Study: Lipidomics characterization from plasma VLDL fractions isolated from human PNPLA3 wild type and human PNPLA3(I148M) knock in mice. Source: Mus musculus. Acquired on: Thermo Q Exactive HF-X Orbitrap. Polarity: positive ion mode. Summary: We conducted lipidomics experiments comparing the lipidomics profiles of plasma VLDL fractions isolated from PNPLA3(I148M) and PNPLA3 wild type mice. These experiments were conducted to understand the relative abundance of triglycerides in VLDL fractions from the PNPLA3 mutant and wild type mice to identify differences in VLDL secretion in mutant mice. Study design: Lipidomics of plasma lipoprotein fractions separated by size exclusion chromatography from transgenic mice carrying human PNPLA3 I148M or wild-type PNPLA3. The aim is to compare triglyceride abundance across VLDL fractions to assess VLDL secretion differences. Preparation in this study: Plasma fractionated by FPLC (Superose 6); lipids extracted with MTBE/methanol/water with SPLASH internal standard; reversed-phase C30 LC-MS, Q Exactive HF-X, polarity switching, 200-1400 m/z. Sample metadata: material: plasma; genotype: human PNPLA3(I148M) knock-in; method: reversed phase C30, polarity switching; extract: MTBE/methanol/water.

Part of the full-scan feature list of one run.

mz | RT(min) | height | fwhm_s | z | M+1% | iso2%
263.1866 | 11.87 | 8.5e4 | 52 | - | - | -
360.3236 | 11.89 | 1.1e5 | 4 | - | - | -
261.2424 | 11.89 | 9.0e4 | 12 | - | - | -
250.1297 | 11.89 | 8.8e4 | 11 | - | - | -
266.2227 | 11.89 | 8.5e4 | 21 | - | - | -
204.1240 | 11.90 | 1.2e5 | 67 | - | - | -
227.1006 | 11.90 | 1.2e5 | 287 | - | - | -
271.1879 | 11.90 | 1.1e5 | 13 | - | - | -
356.2853 | 11.90 | 1.1e5 | 39 | - | - | -
235.1916 | 11.90 | 1.0e5 | 97 | - | - | -
229.1047 | 11.90 | 9.8e4 | 87 | - | - | -
321.2643 | 11.90 | 9.7e4 | 7 | - | - | -
333.2398 | 11.91 | 1.1e5 | 109 | - | - | -
295.2129 | 11.91 | 1.1e5 | 29 | - | - | -
307.1879 | 11.91 | 9.2e4 | 11 | - | - | -
413.3239 | 11.91 | 8.4e4 | 16 | - | - | -
281.2335 | 11.93 | 9.9e4 | 16 | - | - | -
331.2088 | 11.93 | 9.4e4 | 18 | - | - | -
318.3003 | 11.93 | 9.2e4 | 8 | - | - | -
520.3331 | 11.93 | 8.8e4 | 5 | - | - | -
221.1013 | 11.93 | 8.8e4 | 10 | - | - | -
407.3350 | 11.94 | 8.8e4 | 19 | - | - | -
214.1802 | 11.96 | 1.3e5 | 362 | - | - | -
309.1306 | 11.96 | 1.1e5 | 289 | - | - | -
313.1168 | 11.96 | 1.1e5 | 296 | - | - | -
363.1542 | 11.96 | 1.0e5 | 5 | - | - | -
265.1774 | 11.96 | 9.2e4 | 46 | - | - | -
262.2377 | 11.96 | 8.9e4 | 28 | - | - | -
203.1504 | 11.97 | 1.2e5 | 269 | - | - | -
293.2699 | 11.97 | 1.2e5 | 233 | - | - | -
240.1531 | 11.97 | 1.2e5 | 268 | - | - | -
238.1660 | 11.97 | 1.1e5 | 55 | - | - | -
240.1899 | 11.97 | 1.1e5 | 151 | - | - | -
280.0967 | 11.97 | 9.7e4 | 6 | - | - | -
239.0802 | 11.97 | 9.0e4 | 43 | - | - | -
305.0289 | 11.97 | 9.0e4 | 8 | - | - | -
277.2021 | 11.97 | 8.9e4 | 11 | - | - | -
215.1755 | 11.99 | 1.1e5 | 104 | - | - | -
204.1344 | 11.99 | 9.1e4 | 18 | - | - | -
265.0908 | 12.00 | 9.3e4 | 72 | - | - | -
210.0986 | 12.02 | 1.0e5 | 16 | - | - | -
313.1981 | 12.03 | 1.4e5 | 333 | - | - | -
799.7223 | 12.03 | 1.2e5 | 4 | - | - | -
384.3259 | 12.03 | 1.2e5 | 13 | - | - | -
535.5024 | 12.03 | 1.1e5 | 18 | - | - | -
432.2385 | 12.03 | 9.6e4 | 36 | - | - | -
546.2855 | 12.03 | 8.7e4 | 16 | - | - | -
669.6211 | 12.05 | 2.2e5 | 24 | - | - | -
408.3322 | 12.05 | 1.4e5 | 118 | - | - | -
267.1931 | 12.05 | 1.1e5 | 257 | - | - | -
496.3852 | 12.05 | 1.1e5 | 256 | - | - | -
278.1603 | 12.05 | 1.0e5 | 53 | - | - | -
266.1474 | 12.05 | 1.0e5 | 7 | - | - | -
207.1493 | 12.05 | 1.0e5 | 70 | - | - | -
776.5737 | 12.05 | 1.0e5 | 20 | - | - | -
246.1208 | 12.05 | 9.8e4 | 15 | - | - | -
229.1913 | 12.05 | 9.7e4 | 9 | - | - | -
291.2177 | 12.05 | 9.1e4 | 5 | - | - | -
287.1827 | 12.05 | 9.0e4 | 34 | - | - | -
800.7258 | 12.06 | 2.1e5 | 26 | - | - | -
210.1796 | 12.06 | 1.5e5 | 150 | - | - | -
294.9389 | 12.06 | 1.5e5 | 73 | - | - | -
231.1592 | 12.06 | 1.2e5 | 199 | - | - | -
208.1445 | 12.06 | 1.1e5 | 7 | - | - | -
378.3211 | 12.06 | 1.0e5 | 34 | - | - | -
368.3156 | 12.06 | 1.0e5 | 11 | - | - | -
787.7104 | 12.08 | 1.6e5 | 19 | - | - | -
758.6775 | 12.09 | 2.4e5 | 27 | - | - | -
685.6940 | 12.09 | 1.9e5 | 19 | - | - | -
668.6661 | 12.09 | 1.6e5 | 24 | - | - | -
756.6810 | 12.09 | 1.4e5 | 17 | - | - | -
265.2023 | 12.09 | 1.4e5 | 210 | - | - | -
685.6808 | 12.09 | 1.3e5 | 11 | - | - | -
201.1598 | 12.09 | 1.3e5 | 287 | - | - | -
240.1706 | 12.09 | 1.2e5 | 34 | - | - | -
214.1186 | 12.09 | 1.1e5 | 12 | - | - | -
256.0869 | 12.11 | 1.0e5 | 19 | - | - | -
855.7416 | 12.11 | 8.9e4 | 8 | - | - | -
508.5819 | 12.12 | 3.1e5 | 9 | - | - | -
700.6363 | 12.12 | 2.9e5 | 25 | - | - | -
295.2129 | 12.12 | 1.1e5 | 8 | - | - | -
264.1811 | 12.14 | 1.1e5 | 14 | - | - | -
295.2491 | 12.15 | 1.2e5 | 12 | - | - | -
335.2553 | 12.15 | 9.3e4 | 6 | - | - | -
219.0860 | 12.16 | 1.1e5 | 6 | - | - | -
476.3069 | 12.16 | 1.1e5 | 14 | - | - | -
378.3208 | 12.18 | 1.2e5 | 6 | - | - | -
731.6886 | 12.20 | 2.9e5 | 19 | - | - | -
547.4002 | 12.20 | 1.6e5 | 6 | - | - | -
294.2278 | 12.20 | 1.0e5 | 157 | - | - | -
755.6780 | 12.22 | 3.0e5 | 27 | - | - | -
567.4921 | 12.22 | 1.5e5 | 105 | - | - | -
210.1603 | 12.22 | 1.4e5 | 313 | - | - | -
313.1618 | 12.22 | 1.3e5 | 12 | - | - | -
211.0927 | 12.22 | 1.3e5 | 48 | - | - | -
437.1934 | 12.22 | 1.3e5 | 15 | - | - | -
327.2018 | 12.22 | 9.0e4 | 69 | - | - | -
318.3001 | 12.22 | 8.6e4 | 8 | - | - | -
549.5358 | 12.24 | 3.1e5 | 24 | 1 | 35 | -
663.6406 | 12.24 | 2.3e5 | 23 | - | - | -
207.0854 | 12.24 | 1.8e5 | 12 | - | - | -
295.2243 | 12.24 | 1.5e5 | 16 | - | - | -
674.6198 | 12.24 | 1.2e5 | 14 | - | - | -
313.1167 | 12.24 | 1.2e5 | 14 | - | - | -
335.2191 | 12.24 | 1.1e5 | 66 | - | - | -
220.9346 | 12.24 | 1.1e5 | 10 | - | - | -
801.7281 | 12.24 | 1.0e5 | 19 | - | - | -
208.1697 | 12.24 | 9.9e4 | 8 | - | - | -
280.0966 | 12.24 | 9.4e4 | 7 | - | - | -
755.5572 | 12.25 | 2.5e5 | 7 | - | - | -
443.1831 | 12.25 | 2.2e5 | 15 | - | - | -
221.1012 | 12.25 | 1.4e5 | 4 | - | - | -
339.2140 | 12.25 | 1.1e5 | 291 | - | - | -
239.1044 | 12.25 | 1.1e5 | 4 | - | - | -
204.1343 | 12.25 | 1.1e5 | 8 | - | - | -
309.2034 | 12.27 | 2.0e5 | 19 | - | - | -
266.1475 | 12.27 | 1.7e5 | 19 | - | - | -
257.1722 | 12.27 | 1.7e5 | 259 | - | - | -
280.1761 | 12.27 | 1.5e5 | 222 | - | - | -
551.2407 | 12.27 | 1.5e5 | 16 | - | - | -
313.9961 | 12.27 | 1.1e5 | 7 | - | - | -
337.1603 | 12.27 | 1.0e5 | 12 | - | - | -
225.1961 | 12.27 | 9.7e4 | 23 | - | - | -
353.1546 | 12.28 | 2.8e5 | 13 | - | - | -
339.3452 | 12.28 | 2.6e5 | 14 | - | - | -
243.1564 | 12.28 | 2.3e5 | 287 | - | - | -
757.6204 | 12.28 | 2.2e5 | 3 | - | - | -
226.0992 | 12.28 | 2.1e5 | 11 | - | - | -
381.1494 | 12.28 | 2.1e5 | 15 | - | - | -
381.2976 | 12.28 | 1.9e5 | 6 | - | - | -
293.1722 | 12.28 | 1.5e5 | 291 | - | - | -
258.1562 | 12.28 | 1.3e5 | 246 | - | - | -
353.2297 | 12.28 | 1.2e5 | 22 | - | - | -
999.8712 | 12.28 | 1.0e5 | 4 | - | - | -
339.1389 | 12.30 | 3.3e5 | 11 | - | - | -
556.5305 | 12.30 | 3.2e5 | 11 | 1 | 43 | -
279.1064 | 12.30 | 3.0e5 | 8 | - | - | -
546.4889 | 12.30 | 2.6e5 | 8 | - | - | -
393.4221 | 12.30 | 2.5e5 | 5 | - | - | -
265.0906 | 12.30 | 2.5e5 | 9 | - | - | -
224.8397 | 12.30 | 2.1e5 | 20 | - | - | -
341.1933 | 12.30 | 2.0e5 | 70 | - | - | -
319.2843 | 12.30 | 1.9e5 | 329 | - | - | -
647.6460 | 12.30 | 1.9e5 | 16 | - | - | -
241.0697 | 12.30 | 1.7e5 | 12 | - | - | -
249.1708 | 12.30 | 1.7e5 | 131 | - | - | -
257.1359 | 12.30 | 1.6e5 | 319 | - | - | -
240.1083 | 12.30 | 1.5e5 | 9 | - | - | -
251.1254 | 12.30 | 1.4e5 | 138 | - | - | -
270.1559 | 12.30 | 1.4e5 | 43 | - | - | -
228.1457 | 12.30 | 1.2e5 | 11 | - | - | -
249.1461 | 12.30 | 1.1e5 | 21 | - | - | -
287.1823 | 12.30 | 9.9e4 | 10 | - | - | -
388.8007 | 12.31 | 2.1e5 | 9 | - | - | -
375.3894 | 12.31 | 1.9e5 | 4 | - | - | -
311.1440 | 12.31 | 1.8e5 | 10 | - | - | -
309.2279 | 12.31 | 1.6e5 | 142 | - | - | -
227.1005 | 12.31 | 1.5e5 | 62 | - | - | -
333.2397 | 12.31 | 1.3e5 | 63 | - | - | -
364.3053 | 12.31 | 1.1e5 | 9 | - | - | -
684.6125 | 12.33 | 2.6e5 | 37 | - | - | -
268.1022 | 12.33 | 1.7e5 | 15 | - | - | -
214.0499 | 12.33 | 1.7e5 | 18 | - | - | -
323.1826 | 12.33 | 1.6e5 | 27 | - | - | -
723.7082 | 12.33 | 1.5e5 | 20 | - | - | -
283.1876 | 12.33 | 1.4e5 | 142 | - | - | -
323.1455 | 12.33 | 1.4e5 | 56 | - | - | -
512.3012 | 12.33 | 1.3e5 | 63 | - | - | -
281.1600 | 12.33 | 1.2e5 | 22 | - | - | -
203.1504 | 12.33 | 1.1e5 | 14 | - | - | -
229.1046 | 12.33 | 1.1e5 | 23 | - | - | -
430.3641 | 12.34 | 2.2e5 | 13 | - | - | -
577.5671 | 12.34 | 2.2e5 | 33 | - | - | -
248.1241 | 12.34 | 2.1e5 | 149 | - | - | -
301.1621 | 12.34 | 1.7e5 | 32 | - | - | -
274.2014 | 12.34 | 1.6e5 | 54 | - | - | -
408.3320 | 12.34 | 1.5e5 | 63 | - | - | -
629.5034 | 12.34 | 1.4e5 | 56 | - | - | -
717.6141 | 12.34 | 1.4e5 | 101 | - | - | -
291.2536 | 12.34 | 1.4e5 | 221 | - | - | -
756.6809 | 12.34 | 1.3e5 | 5 | - | - | -
476.3068 | 12.34 | 1.2e5 | 39 | - | - | -
207.1492 | 12.34 | 1.1e5 | 33 | - | - | -
294.2277 | 12.34 | 1.1e5 | 37 | - | - | -
223.0700 | 12.36 | 2.2e5 | 13 | - | - | -
283.2244 | 12.36 | 1.9e5 | 405 | - | - | -
224.1502 | 12.36 | 1.5e5 | 349 | - | - | -
535.5025 | 12.36 | 1.0e5 | 46 | - | - | -
798.7204 | 12.37 | 2.8e5 | 10 | 1 | 79 | -
786.5253 | 12.37 | 2.4e5 | 8 | - | - | -
750.7230 | 12.37 | 2.2e5 | 25 | - | - | -
517.2568 | 12.37 | 2.1e5 | 16 | - | - | -
875.7554 | 12.37 | 2.0e5 | 5 | - | - | -
224.8408 | 12.37 | 1.6e5 | 13 | - | - | -
1021.8518 | 12.37 | 1.4e5 | 5 | - | - | -
346.3330 | 12.37 | 1.2e5 | 7 | - | - | -
421.3519 | 12.37 | 1.2e5 | 50 | - | - | -
496.3847 | 12.37 | 1.1e5 | 13 | - | - | -
722.5898 | 12.39 | 3.3e5 | 7 | - | - | -
751.6329 | 12.39 | 2.3e5 | 4 | - | - | -
749.7252 | 12.39 | 2.1e5 | 12 | - | - | -
761.6883 | 12.39 | 1.8e5 | 10 | - | - | -
839.7926 | 12.39 | 1.7e5 | 21 | - | - | -
785.6893 | 12.39 | 1.6e5 | 6 | - | - | -
414.2698 | 12.39 | 1.5e5 | 22 | - | - | -
542.4265 | 12.39 | 1.3e5 | 34 | - | - | -
666.6062 | 12.39 | 1.2e5 | 5 | - | - | -
409.2549 | 12.39 | 1.1e5 | 26 | - | - | -
814.7151 | 12.40 | 2.9e5 | 12 | 1 | 69 | -
786.6838 | 12.40 | 2.5e5 | 10 | - | - | -
754.7232 | 12.40 | 1.8e5 | 26 | - | - | -
665.6008 | 12.40 | 1.5e5 | 35 | - | - | -
266.1728 | 12.40 | 1.4e5 | 45 | - | - | -
256.1907 | 12.40 | 1.4e5 | 28 | - | - | -
365.1924 | 12.40 | 1.3e5 | 19 | - | - | -
725.6875 | 12.42 | 2.4e5 | 7 | 1 | 59 | -
295.2242 | 12.42 | 1.3e5 | 45 | - | - | -
212.1757 | 12.43 | 1.3e5 | 6 | - | - | -
231.1350 | 12.43 | 1.2e5 | 30 | - | - | -
309.1670 | 12.45 | 1.2e5 | 8 | - | - | -
645.4985 | 12.45 | 1.0e5 | 24 | - | - | -
776.5729 | 12.45 | 8.9e4 | 8 | - | - | -
321.2398 | 12.46 | 8.5e4 | 11 | - | - | -
739.5960 | 12.48 | 2.9e5 | 13 | 1 | 40 | -
331.2088 | 12.48 | 1.2e5 | 6 | - | - | -
339.2139 | 12.49 | 1.6e5 | 46 | - | - | -
277.0693 | 12.49 | 1.3e5 | 38 | - | - | -
356.2852 | 12.49 | 1.2e5 | 38 | - | - | -
219.0859 | 12.49 | 1.0e5 | 12 | - | - | -
265.1773 | 12.51 | 8.6e4 | 4 | - | - | -
264.1812 | 12.52 | 8.5e4 | 7 | - | - | -
239.0802 | 12.55 | 9.0e4 | 12 | - | - | -
331.0316 | 12.55 | 9.0e4 | 6 | - | - | -
356.9094 | 12.56 | 1.3e5 | 43 | - | - | -
226.0992 | 12.56 | 1.1e5 | 39 | - | - | -
337.1612 | 12.56 | 9.7e4 | 8 | - | - | -
457.2772 | 12.58 | 1.8e5 | 43 | - | - | -
240.1810 | 12.58 | 8.6e4 | 17 | - | - | -
747.5659 | 12.59 | 1.0e5 | 26 | - | - | -
487.3611 | 12.59 | 9.9e4 | 13 | - | - | -
211.1441 | 12.59 | 9.2e4 | 17 | - | - | -
340.3324 | 12.59 | 9.1e4 | 12 | - | - | -
265.2023 | 12.61 | 1.3e5 | 51 | - | - | -
263.1867 | 12.61 | 1.2e5 | 7 | - | - | -
221.1012 | 12.61 | 8.9e4 | 6 | - | - | -
413.3239 | 12.61 | 8.7e4 | 7 | - | - | -
267.1929 | 12.63 | 1.2e5 | 22 | - | - | -
405.1255 | 12.64 | 1.3e5 | 37 | - | - | -
329.0291 | 12.64 | 1.2e5 | 46 | - | - | -
204.1595 | 12.64 | 1.2e5 | 48 | - | - | -
249.1462 | 12.64 | 1.0e5 | 4 | - | - | -
241.0697 | 12.66 | 1.0e5 | 21 | - | - | -
663.6402 | 12.66 | 9.0e4 | 11 | - | - | -
282.1175 | 12.66 | 8.9e4 | 9 | - | - | -
673.5297 | 12.66 | 8.4e4 | 18 | - | - | -
429.3188 | 12.67 | 1.0e5 | 9 | - | - | -
212.1758 | 12.67 | 8.9e4 | 17 | - | - | -
372.2803 | 12.67 | 8.8e4 | 5 | - | - | -
250.1296 | 12.67 | 8.6e4 | 13 | - | - | -
477.4784 | 12.68 | 2.5e5 | 257 | - | - | -
207.0854 | 12.68 | 1.4e5 | 46 | - | - | -
432.2381 | 12.68 | 1.1e5 | 17 | - | - | -
307.1879 | 12.68 | 8.5e4 | 18 | - | - | -
216.1457 | 12.70 | 1.2e5 | 36 | - | - | -
353.1933 | 12.70 | 1.0e5 | 21 | - | - | -
313.2351 | 12.70 | 8.8e4 | 7 | - | - | -
240.1900 | 12.71 | 1.1e5 | 43 | - | - | -
341.2298 | 12.71 | 9.8e4 | 19 | - | - | -
287.1828 | 12.71 | 8.7e4 | 16 | - | - | -
425.2873 | 12.73 | 1.5e5 | 47 | - | - | -
271.1879 | 12.73 | 9.1e4 | 16 | - | - | -
277.2020 | 12.73 | 9.1e4 | 17 | - | - | -
221.1012 | 12.73 | 8.7e4 | 6 | - | - | -
245.1720 | 12.74 | 1.8e5 | 28 | - | - | -
208.1333 | 12.74 | 9.8e4 | 44 | - | - | -
235.1185 | 12.74 | 9.2e4 | 13 | - | - | -
652.5708 | 12.76 | 1.0e5 | 15 | - | - | -
745.6948 | 12.77 | 1.0e5 | 18 | - | - | -
551.2408 | 12.77 | 9.9e4 | 8 | - | - | -
311.1446 | 12.77 | 9.5e4 | 6 | - | - | -
335.2554 | 12.77 | 9.1e4 | 23 | - | - | -
220.9346 | 12.79 | 1.3e5 | 36 | - | - | -
651.5671 | 12.80 | 2.3e5 | 22 | - | - | -
202.1381 | 12.80 | 1.6e5 | 292 | - | - | -
302.2336 | 12.80 | 1.2e5 | 23 | - | - | -
522.5081 | 12.82 | 2.5e5 | 167 | - | - | -
563.5337 | 12.83 | 1.1e5 | 40 | - | - | -
331.0315 | 12.86 | 9.6e4 | 17 | - | - | -
252.1448 | 12.88 | 1.6e5 | 141 | - | - | -
255.1450 | 12.88 | 1.4e5 | 47 | - | - | -
228.1168 | 12.88 | 1.2e5 | 59 | - | - | -
776.5468 | 12.89 | 2.5e5 | 22 | - | - | -
293.2698 | 12.89 | 1.3e5 | 45 | - | - | -
291.2537 | 12.89 | 1.1e5 | 39 | - | - | -
607.3914 | 12.89 | 1.1e5 | 11 | - | - | -
820.5582 | 12.91 | 1.4e5 | 15 | - | - | -
378.3210 | 12.91 | 1.1e5 | 28 | - | - | -
338.2175 | 12.91 | 1.1e5 | 42 | - | - | -
268.1022 | 12.92 | 1.1e5 | 37 | - | - | -
271.1878 | 12.92 | 9.4e4 | 8 | - | - | -
699.6399 | 12.93 | 1.9e5 | 19 | - | - | -
778.5550 | 12.93 | 1.2e5 | 18 | - | - | -
264.1811 | 12.93 | 8.7e4 | 13 | - | - | -
708.5113 | 12.95 | 2.3e5 | 17 | 1 | 68 | -
297.2035 | 12.95 | 1.4e5 | 162 | - | - | -
487.3608 | 12.95 | 1.3e5 | 13 | - | - | -
819.5544 | 12.96 | 2.2e5 | 18 | - | - | -
466.4047 | 12.96 | 2.1e5 | 45 | - | - | -
765.5394 | 12.96 | 1.4e5 | 18 | - | - | -
364.3055 | 12.96 | 9.9e4 | 14 | - | - | -
833.5704 | 12.98 | 3.0e5 | 18 | 1 | 55 | -
792.5433 | 12.98 | 2.5e5 | 20 | - | - | -
256.1907 | 12.98 | 1.0e5 | 13 | - | - | -
281.2335 | 12.99 | 1.1e5 | 18 | - | - | -
343.0451 | 12.99 | 8.8e4 | 6 | - | - | -
701.4103 | 13.01 | 2.6e5 | 26 | 1 | 48 | -
722.5280 | 13.01 | 2.5e5 | 22 | - | - | -
666.4636 | 13.01 | 1.6e5 | 20 | - | - | -
683.4904 | 13.01 | 1.5e5 | 17 | - | - | -
309.2033 | 13.01 | 1.3e5 | 48 | - | - | -
241.0697 | 13.01 | 1.2e5 | 11 | - | - | -
294.9389 | 13.01 | 1.1e5 | 43 | - | - | -
734.5104 | 13.01 | 1.1e5 | 15 | - | - | -
275.2776 | 13.01 | 1.0e5 | 11 | - | - | -
413.3237 | 13.01 | 9.8e4 | 14 | - | - | -
700.6402 | 13.02 | 1.3e5 | 22 | - | - | -
329.1571 | 13.02 | 8.5e4 | 6 | - | - | -
793.5449 | 13.04 | 1.9e5 | 18 | - | - | -
330.0313 | 13.04 | 1.2e5 | 46 | - | - | -
277.2020 | 13.04 | 9.7e4 | 9 | - | - | -
328.2845 | 13.04 | 9.7e4 | 10 | - | - | -
653.5697 | 13.05 | 2.5e5 | 7 | - | - | -
223.1918 | 13.05 | 2.2e5 | 320 | - | - | -
233.1536 | 13.05 | 1.1e5 | 44 | - | - | -
341.2299 | 13.05 | 9.0e4 | 12 | - | - | -
228.1457 | 13.07 | 1.2e5 | 43 | - | - | -
252.1810 | 13.08 | 1.6e5 | 50 | - | - | -
689.5243 | 13.08 | 1.0e5 | 15 | - | - | -
331.0315 | 13.10 | 9.9e4 | 5 | - | - | -
307.2489 | 13.10 | 9.5e4 | 5 | - | - | -
369.2977 | 13.13 | 1.4e5 | 48 | - | - | -
323.2190 | 13.13 | 1.4e5 | 91 | - | - | -
266.1474 | 13.13 | 1.3e5 | 15 | - | - | -
251.2230 | 13.13 | 1.3e5 | 18 | - | - | -
494.4764 | 13.13 | 1.2e5 | 8 | - | - | -
353.2296 | 13.13 | 9.5e4 | 18 | - | - | -
266.1967 | 13.14 | 1.6e5 | 164 | - | - | -
542.4268 | 13.14 | 1.4e5 | 13 | - | - | -
240.1530 | 13.14 | 1.3e5 | 45 | - | - | -
217.1198 | 13.14 | 8.5e4 | 16 | - | - | -
744.6752 | 13.15 | 2.8e5 | 20 | - | - | -
838.5950 | 13.15 | 2.4e5 | 25 | - | - | -
215.1754 | 13.15 | 1.2e5 | 7 | - | - | -
814.7157 | 13.17 | 2.7e5 | 10 | - | - | -
268.1398 | 13.17 | 2.2e5 | 64 | - | - | -
359.1675 | 13.17 | 1.9e5 | 44 | - | - | -
290.2338 | 13.17 | 1.9e5 | 139 | - | - | -
213.1710 | 13.17 | 1.6e5 | 11 | - | - | -
717.6141 | 13.17 | 1.6e5 | 9 | - | - | -
337.2345 | 13.17 | 1.5e5 | 117 | - | - | -
301.4876 | 13.17 | 1.3e5 | 3 | - | - | -
721.6212 | 13.17 | 1.3e5 | 20 | - | - | -
294.2276 | 13.17 | 1.2e5 | 11 | - | - | -
753.7395 | 13.18 | 3.1e5 | 10 | - | - | -
452.3579 | 13.18 | 1.9e5 | 12 | - | - | -
1022.8532 | 13.18 | 1.7e5 | 9 | - | - | -
279.1575 | 13.18 | 1.5e5 | 50 | - | - | -
550.5392 | 13.18 | 1.5e5 | 80 | - | - | -
308.2432 | 13.18 | 1.4e5 | 162 | - | - | -
393.3333 | 13.18 | 1.3e5 | 10 | - | - | -
219.0858 | 13.18 | 1.1e5 | 10 | - | - | -
416.7969 | 13.20 | 2.0e5 | 10 | - | - | -
740.5771 | 13.20 | 1.9e5 | 20 | - | - | -
785.6862 | 13.20 | 1.9e5 | 12 | - | - | -
226.1299 | 13.20 | 1.8e5 | 133 | - | - | -
679.6358 | 13.20 | 1.7e5 | 53 | - | - | -
430.3643 | 13.20 | 1.5e5 | 26 | - | - | -
282.1920 | 13.20 | 1.2e5 | 11 | - | - | -
321.2037 | 13.20 | 1.1e5 | 46 | - | - | -
791.5678 | 13.21 | 3.2e5 | 8 | - | - | -
797.6492 | 13.21 | 2.8e5 | 6 | - | - | -
396.2837 | 13.21 | 2.4e5 | 12 | - | - | -
911.5733 | 13.21 | 2.3e5 | 9 | - | - | -
761.6797 | 13.21 | 1.9e5 | 12 | - | - | -
265.0908 | 13.21 | 1.7e5 | 84 | - | - | -
440.3143 | 13.21 | 1.6e5 | 5 | - | - | -
709.6916 | 13.21 | 1.6e5 | 10 | - | - | -
313.1618 | 13.21 | 1.5e5 | 50 | - | - | -
665.6003 | 13.21 | 1.3e5 | 42 | - | - | -
271.1765 | 13.21 | 1.2e5 | 56 | - | - | -
223.0699 | 13.23 | 3.3e5 | 9 | - | - | -
733.5069 | 13.23 | 2.2e5 | 29 | - | - | -
280.0966 | 13.23 | 2.0e5 | 7 | - | - | -
1021.8504 | 13.23 | 2.0e5 | 10 | - | - | -
281.1721 | 13.23 | 1.9e5 | 40 | - | - | -
745.6917 | 13.23 | 1.9e5 | 11 | - | - | -
875.7575 | 13.23 | 1.6e5 | 12 | - | - | -
1141.4066 | 13.23 | 1.4e5 | 5 | - | - | -
454.3133 | 13.24 | 1.8e5 | 8 | - | - | -
517.2567 | 13.24 | 1.5e5 | 39 | - | - | -
